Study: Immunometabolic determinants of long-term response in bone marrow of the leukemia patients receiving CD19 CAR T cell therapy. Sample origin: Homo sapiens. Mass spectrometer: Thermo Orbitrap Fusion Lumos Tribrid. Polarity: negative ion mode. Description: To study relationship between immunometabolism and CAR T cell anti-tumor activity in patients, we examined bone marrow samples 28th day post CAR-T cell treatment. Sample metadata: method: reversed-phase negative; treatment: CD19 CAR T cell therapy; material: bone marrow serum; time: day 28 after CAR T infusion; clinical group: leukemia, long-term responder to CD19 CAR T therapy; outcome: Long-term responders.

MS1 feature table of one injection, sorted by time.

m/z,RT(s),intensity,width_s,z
429.159,430,3.4e5,3,-
255.114,431,1.4e6,3,1
339.096,431,2.5e5,2,-
203.002,431,1.4e6,4,1
158.979,432,4.4e5,120,-
315.099,432,2.5e5,3,-
199.098,432,2.4e5,7,-
636.712,433,1.2e6,2,2
1258.462,433,9.5e5,2,1
145.931,433,8.1e5,170,-
207.931,433,7.7e5,130,-
226.995,433,7.7e5,51,-
655.185,433,6.8e5,2,2
647.703,433,5.4e5,3,2
267.009,433,5.2e5,9,-
173.082,433,4.6e5,4,-
659.693,433,4.3e5,2,2
194.989,433,4.2e5,41,-
662.182,433,4.1e5,2,-
343.140,433,4.0e5,3,-
223.020,433,3.7e5,68,-
162.999,433,3.2e5,46,-
233.931,433,2.8e5,167,-
249.019,433,2.5e5,6,-
692.187,433,2.3e5,2,-
189.095,433,2.2e5,16,-
224.999,433,2.1e5,22,-
543.281,434,4.2e5,2,-
134.895,434,3.2e5,6,-
154.974,434,2.3e5,42,-
197.808,434,2.3e5,6,-
170.833,434,2.1e5,8,-
180.973,434,7.1e5,44,-
280.040,434,6.8e5,3,-
589.233,434,4.7e5,5,1
1118.047,434,2.8e5,2,-
251.037,434,2.5e5,5,-
320.032,435,6.0e5,3,-
190.928,435,5.3e5,94,-
146.939,435,4.6e5,94,-
802.114,435,4.5e5,2,-
351.970,435,4.1e5,2,-
595.067,435,4.0e5,2,-
242.944,435,2.9e5,40,-
388.020,435,2.3e5,3,-
146.961,435,2.0e5,65,-
310.004,435,2.0e5,3,-
294.113,435,1.9e5,4,-
160.842,435,5.4e5,7,-
162.839,435,4.8e5,7,-
377.918,435,4.1e5,3,1
347.997,436,3.0e5,3,-
245.139,437,5.1e5,3,-
144.046,437,5.1e5,2,-
381.076,437,4.9e5,3,-
209.080,438,5.2e5,3,-
125.097,438,2.4e5,3,-
230.997,438,2.2e5,3,-
189.113,438,2.0e5,2,-
255.114,439,1.3e6,3,1
317.114,439,1.1e6,2,1
1220.546,439,5.6e5,3,2
339.096,439,2.8e5,2,-
230.119,439,2.2e5,2,-
338.082,439,1.9e5,2,-
653.171,439,9.9e5,3,1
494.194,439,6.8e5,2,1
687.098,439,4.4e5,3,1
684.100,439,2.6e5,3,1
675.106,439,2.0e5,4,-
735.353,440,4.9e5,2,2
249.022,441,2.0e5,2,-
397.003,441,6.2e5,2,-
254.995,441,4.3e5,3,-
316.965,441,2.4e5,4,-
340.945,441,2.2e5,3,-
510.188,441,2.0e5,2,-
269.151,442,2.7e5,2,-
777.133,443,4.4e5,2,1
188.006,443,4.0e5,4,-
539.250,443,3.9e5,2,-
354.011,443,2.5e5,4,-
330.032,443,9.2e5,3,-
352.014,443,8.2e5,4,-
316.037,443,7.7e5,4,1
408.049,443,7.3e5,3,1
679.088,443,6.0e5,3,-
424.014,443,5.6e5,3,-
673.071,443,4.9e5,2,1
357.051,443,4.8e5,3,-
439.986,443,4.1e5,3,-
150.056,443,4.1e5,3,-
447.994,443,3.6e5,2,-
430.030,443,3.3e5,4,-
441.986,443,3.1e5,4,-
332.029,443,3.0e5,3,-
469.976,443,2.4e5,3,-
515.981,443,2.4e5,3,-
433.973,443,2.3e5,3,-
411.992,443,2.3e5,3,-
